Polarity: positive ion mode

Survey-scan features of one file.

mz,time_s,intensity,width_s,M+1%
128.023,42,1.5e2,5,-
612.839,42,9.1e1,3,-
110.002,43,8.2e2,3,-
223.980,43,6.2e2,4,-
182.958,43,4.9e2,4,-
640.832,43,4.3e2,4,-
200.967,43,3.7e2,4,-
641.827,43,3.5e2,3,-
638.832,43,3.5e2,4,-
639.833,43,3.4e2,4,-
671.784,43,3.1e2,3,63
382.906,43,2.9e2,4,-
670.784,43,2.6e2,4,-
413.856,43,2.5e2,4,-
225.980,43,2.4e2,4,21
184.957,43,2.1e2,4,-
384.903,43,2.0e2,3,-
183.959,43,1.9e2,4,-
383.907,43,1.6e2,4,-
643.815,43,1.6e2,4,-
202.967,43,1.5e2,4,24
414.860,43,1.3e2,3,-
201.970,43,1.2e2,5,-
700.741,43,1.0e2,3,-
610.837,43,9.1e1,4,-
270.938,43,8.9e1,4,-
296.930,43,8.7e1,3,-
269.938,43,8.4e1,3,-
111.011,43,3.8e2,4,-
112.009,43,3.6e2,4,-
213.909,43,3.5e2,4,-
669.785,43,3.0e2,4,-
642.825,43,2.7e2,4,-
268.940,43,1.9e2,3,-
299.884,43,1.3e2,4,-
410.897,43,1.2e2,4,-
214.911,43,1.0e2,4,-
524.873,43,9.4e1,4,-
701.735,43,8.6e1,3,-
140.962,44,2.9e2,5,-
224.985,44,2.4e2,3,-
114.991,44,1.8e2,4,-
112.972,44,1.3e2,5,-
231.920,44,1.3e2,3,-
255.935,44,9.8e1,3,-
613.828,44,9.1e1,3,-
151.035,44,1.2e2,5,-
320.848,46,1.0e3,2,-
322.849,46,4.0e2,3,-
544.689,47,4.2e2,3,-
542.689,47,8.0e2,3,-
716.553,47,4.2e2,3,-
632.601,47,4.0e2,2,-
800.504,47,2.6e2,2,-
548.653,47,2.6e2,2,-
382.745,47,2.3e2,2,-
626.646,47,1.5e2,3,-
954.427,47,8.7e1,3,-
290.831,48,2.9e3,3,-
206.874,48,1.7e3,3,-
122.925,48,1.0e3,4,-
292.834,48,9.9e2,3,-
458.739,48,7.2e2,3,7
208.879,48,5.4e2,3,-
380.747,48,4.2e2,3,-
124.926,48,2.0e2,3,-
974.385,48,1.1e2,3,-
208.967,49,8.4e2,3,-
112.899,49,5.1e2,2,-
222.983,49,3.4e2,2,-
185.029,50,4.9e2,3,-
171.015,50,2.9e2,2,-
166.917,50,8.6e1,2,-
105.115,50,9.9e1,2,-
174.892,51,1.8e2,5,-
148.057,51,6.0e2,4,13
130.047,51,5.1e2,3,11
102.059,51,1.5e2,4,-
215.012,52,1.9e2,3,-
104.073,52,1.6e2,4,-
147.075,52,3.5e2,4,-
219.019,52,2.2e2,5,-
455.084,53,9.7e2,3,-
138.055,53,2.2e2,3,-
457.086,53,1.5e2,2,-
293.050,54,4.2e2,3,-
116.070,55,4.4e2,2,-
489.159,55,2.4e2,5,-
161.091,55,1.4e2,4,-
543.089,56,1.2e3,2,22
325.093,56,4.6e2,2,-
490.142,56,3.3e2,4,-
127.041,56,2.6e2,3,-
343.106,56,2.4e2,2,-
123.057,56,1.6e2,2,-
145.050,56,1.5e2,3,-
484.084,56,1.2e2,3,-
163.059,56,9.2e1,3,-
276.108,56,3.9e2,4,-
365.083,56,3.6e2,5,-
503.173,56,2.3e2,3,-
384.052,56,1.8e2,5,34
325.023,56,1.5e2,2,-
1407.289,56,1.4e2,2,-
707.149,56,1.2e2,4,-
696.163,56,9.7e1,3,37
738.092,56,8.7e1,4,-
381.037,57,3.5e3,4,-
382.053,57,1.3e3,5,-
383.055,57,1.0e3,5,17
263.004,57,6.3e2,8,-
723.135,57,5.6e2,3,30
613.113,57,1.0e2,4,-
643.115,57,8.8e1,4,-
460.173,57,3.0e2,4,18
277.020,58,2.4e2,7,-
859.050,58,1.4e2,6,29
118.088,58,2.8e2,4,-
516.969,58,1.6e2,8,-
242.979,59,5.6e2,4,-
280.936,59,1.4e2,4,-
276.107,74,8.9e1,5,-
152.055,79,8.7e1,4,-
118.087,79,2.4e2,3,-
484.083,80,2.1e2,2,-
118.089,80,2.0e2,5,-
277.019,80,1.4e2,5,-
348.049,80,9.0e2,4,22
185.007,81,8.6e1,6,-
150.057,85,1.5e2,7,-
133.034,85,9.5e1,7,-
242.981,89,3.4e2,2,-
169.010,89,2.9e2,4,-
449.944,89,1.2e2,3,-
462.951,89,1.1e2,4,26
113.028,89,1.0e2,5,-
165.054,89,1.0e2,7,-
437.943,90,2.4e2,4,-
393.960,90,3.1e2,6,19
139.003,90,2.7e2,4,-
337.073,90,2.7e2,3,33
438.955,90,2.6e2,5,22
437.947,90,2.5e2,5,-
157.013,90,9.1e1,4,-
129.019,91,2.9e2,4,-
408.996,91,1.2e2,5,-
230.983,91,1.0e2,3,-
111.011,91,9.2e1,5,-
123.046,103,2.4e2,14,-
322.068,108,3.5e2,3,30
643.123,108,1.9e2,4,-
330.043,109,1.3e2,3,-
101.026,112,1.9e2,5,-
407.975,112,1.2e2,3,-
183.081,112,1.0e2,5,-
182.074,113,6.2e2,5,-
165.051,113,4.5e2,5,-
136.075,113,2.5e2,6,-
147.045,113,8.5e1,5,-
613.106,113,4.2e2,4,-
307.064,113,4.1e2,3,26
484.087,113,1.3e2,5,-
614.118,113,1.3e2,2,-
289.958,113,8.9e1,4,-
346.038,114,1.6e2,3,-
132.101,117,4.1e2,4,11
348.051,117,4.0e2,3,-
136.062,119,4.0e2,3,8
269.096,119,4.1e2,4,-
132.098,123,6.0e2,3,-
152.057,123,2.1e2,3,-
284.086,123,1.2e2,2,-
133.107,123,8.7e1,3,-
346.096,127,1.2e2,3,-
334.140,127,1.2e2,3,-
229.147,130,1.1e2,5,-
261.135,131,1.1e2,3,-
247.122,148,8.9e1,3,-
120.079,152,6.7e2,4,-
167.088,153,2.2e2,3,-
121.086,153,1.8e2,3,-
131.051,153,9.3e1,3,-
434.136,156,9.9e1,6,-
384.095,158,1.7e2,2,-
281.135,160,1.4e2,4,-
220.111,162,4.3e2,3,-
308.078,162,1.5e2,5,-
404.124,163,1.4e2,7,-
219.127,164,2.6e2,3,-
203.133,171,1.5e2,2,-
233.144,171,1.3e2,4,-
231.161,174,8.6e1,3,-
474.141,175,5.2e2,3,26
319.122,176,9.0e1,4,16
243.123,176,8.5e1,2,-
235.136,185,2.7e2,4,-
229.148,187,1.0e2,8,-
448.164,188,7.1e2,3,27
205.090,192,4.4e2,2,-
189.069,192,1.7e2,3,15
593.151,193,1.1e2,3,-
561.205,196,2.3e2,2,-
359.209,198,1.3e2,3,-
265.146,200,1.0e2,3,-
231.162,201,3.0e2,3,-
158.962,203,8.8e1,12,-
611.115,210,1.1e2,4,42
347.113,213,1.9e2,3,-
334.022,213,8.9e1,3,-
279.128,214,9.3e1,2,-
438.161,214,2.4e2,3,-
563.094,216,1.4e2,4,35
582.109,216,2.3e3,3,31
1161.187,216,2.3e2,3,58
580.099,216,1.5e2,3,-
613.083,216,9.5e1,4,-
613.096,217,1.1e2,4,20
436.148,217,9.4e1,11,-
579.090,217,9.0e1,4,-
438.163,218,2.3e2,3,20
177.054,219,1.4e2,4,-
467.089,220,9.4e1,4,-
158.962,225,8.6e1,23,-
408.156,226,2.0e2,3,-
595.119,227,2.6e2,3,-
582.110,228,4.2e3,4,36
1161.184,228,3.6e2,3,51
1741.260,228,2.8e2,3,81
563.097,228,2.4e2,4,29
613.095,228,1.9e2,7,33
580.098,228,2.7e2,6,-
579.091,228,1.8e2,3,-
1214.094,228,1.1e2,6,-
406.139,229,1.3e2,9,-
408.156,231,2.8e2,3,-
406.145,231,1.3e2,5,-
634.018,231,8.9e1,3,-
581.089,231,5.9e3,3,-
1162.192,231,1.5e2,2,-
245.178,232,2.1e2,3,-
1145.189,232,1.6e2,2,-
566.115,233,2.2e3,3,30
547.102,233,1.9e2,3,31
233.077,234,1.1e2,2,-
209.147,235,1.2e2,3,-
612.119,235,3.6e3,3,33
1221.199,235,1.8e2,2,-
643.102,235,1.3e2,4,33
665.024,235,1.3e2,5,35
664.022,236,1.5e2,4,-
633.092,236,9.3e1,4,-
610.111,236,2.0e2,4,-
609.094,237,9.4e1,5,-
291.162,239,9.0e1,3,-
595.118,240,3.3e2,3,-
337.038,240,1.5e2,4,-
610.213,241,9.4e1,4,-
652.758,243,1.2e2,3,94
587.092,243,9.6e1,4,35
566.113,244,4.7e3,4,33
547.102,244,4.3e2,3,29
1693.280,244,2.8e2,2,73
245.176,244,2.3e2,3,-
1130.198,244,1.8e2,3,-
567.308,244,1.1e2,3,-
1182.105,244,1.1e2,4,-
956.041,244,1.0e2,3,-
727.150,245,1.2e2,4,42
341.064,245,2.1e2,3,-
437.968,245,8.9e1,4,-
1068.010,245,8.7e1,3,-
730.993,246,1.3e2,3,-
611.113,246,2.2e2,5,-
610.212,247,8.8e1,7,-
449.071,247,2.4e3,3,-
450.081,247,7.2e2,3,-
448.073,247,1.1e2,3,-
773.127,249,1.6e2,3,37
587.092,249,1.0e2,4,-
565.091,250,6.2e3,2,-
566.115,250,3.2e3,4,28
547.105,250,3.2e2,4,-
1183.108,250,9.7e1,3,-
611.115,255,1.1e2,3,-
597.358,257,1.2e2,4,-
596.126,257,3.8e3,3,35
433.084,257,4.1e2,4,-
648.030,257,2.0e2,4,-
649.033,257,1.5e2,4,-
1242.120,257,1.4e2,3,102
536.188,258,9.5e1,3,-
617.102,258,9.3e1,6,36
480.189,260,6.9e2,3,-
158.961,261,9.5e1,30,-
179.070,263,1.2e2,2,-
566.126,263,8.8e1,5,-
758.136,263,3.4e3,3,32
565.111,263,2.6e2,4,-
787.139,265,6.6e3,3,38
626.133,265,4.0e3,3,31
482.204,265,6.1e2,3,29
463.092,265,2.3e2,3,-
678.032,265,1.3e2,4,-
679.042,265,1.1e2,4,42
819.127,265,9.7e1,3,49
647.117,265,9.3e1,5,-
1302.134,265,8.9e1,2,-
535.107,267,4.1e2,3,-
536.117,267,1.3e2,2,-
480.189,267,6.4e2,3,-
579.123,268,8.7e1,6,-
482.203,270,4.3e2,3,-
683.090,271,1.3e3,3,31
653.080,272,1.1e2,4,40
433.085,273,5.2e2,3,25
757.137,274,2.9e2,2,42
158.962,274,9.3e1,18,-
787.140,276,2.1e2,3,46
347.151,277,1.3e2,3,-
339.053,278,4.1e2,3,18
595.123,279,1.4e2,14,-
520.154,279,1.1e2,3,-
503.155,279,8.7e2,3,29
669.114,279,3.6e2,3,36
311.113,279,2.5e2,3,24
341.120,279,2.1e2,3,-
323.112,279,1.5e2,3,-
757.132,280,7.1e2,3,41
593.105,280,1.9e2,4,-
538.191,280,1.4e2,4,-
787.142,280,2.0e2,4,-
147.043,281,1.4e2,3,-
331.134,281,1.3e2,3,-
463.093,283,4.7e2,3,23
449.073,284,1.9e3,4,-
450.082,284,5.6e2,3,-
448.067,284,9.7e1,4,-
655.135,285,1.1e2,3,37
339.057,285,1.7e2,3,-
479.086,286,6.0e2,3,-
802.160,291,3.7e3,3,32
493.098,292,4.6e2,4,-
332.068,292,1.1e2,3,-
771.125,292,1.1e4,2,-
772.150,292,5.5e3,4,32
741.139,292,5.4e3,4,48
825.062,293,1.4e2,4,-
824.062,293,1.1e2,3,-
793.129,293,1.1e2,5,-
655.133,295,3.3e2,4,32
207.059,296,1.3e2,4,-
515.122,297,4.1e2,4,31
579.126,297,4.0e2,3,34
158.961,297,9.3e1,12,-
577.116,300,1.2e2,5,-
594.226,301,1.1e2,7,-
569.275,301,1.2e2,4,53
639.140,302,3.0e3,3,33
609.135,303,9.4e2,3,30
577.110,305,8.6e2,4,30
625.129,307,3.8e2,3,32
741.142,307,1.0e3,3,43
317.015,307,1.9e2,4,-
569.146,307,1.2e2,2,-
595.121,308,1.9e2,3,-
801.158,309,2.4e2,4,42
787.139,309,2.1e2,4,42
771.148,310,8.0e2,4,43
433.087,312,4.4e2,3,-
353.065,314,4.6e2,3,-
859.117,315,7.0e2,3,42
988.177,317,1.7e2,3,-
492.096,317,1.3e2,4,-
1038.075,317,1.3e2,3,-
985.172,318,2.7e3,3,48
494.090,318,2.6e3,3,-
495.107,318,7.9e2,4,18
331.065,318,1.5e2,4,-
757.141,318,1.3e2,3,44
492.089,318,1.6e2,3,-
955.169,319,3.6e2,3,48
829.109,319,1.1e2,6,-
463.088,319,1.9e3,4,29
214.174,319,2.1e2,3,-
845.138,320,1.5e2,3,-
507.077,320,1.2e2,4,28
659.148,328,1.5e2,4,-
493.098,331,5.6e2,4,25
831.152,331,4.9e2,4,46
745.144,331,1.0e2,5,-
771.153,331,1.9e2,3,46
759.150,331,1.2e2,2,-
719.159,332,1.1e3,3,35
689.152,332,9.2e2,3,43
515.122,332,4.0e2,3,21
754.192,332,1.7e2,3,-
516.116,332,1.0e2,4,-
801.162,334,2.9e2,2,42
659.148,338,2.2e2,3,38
719.160,338,1.8e2,3,33
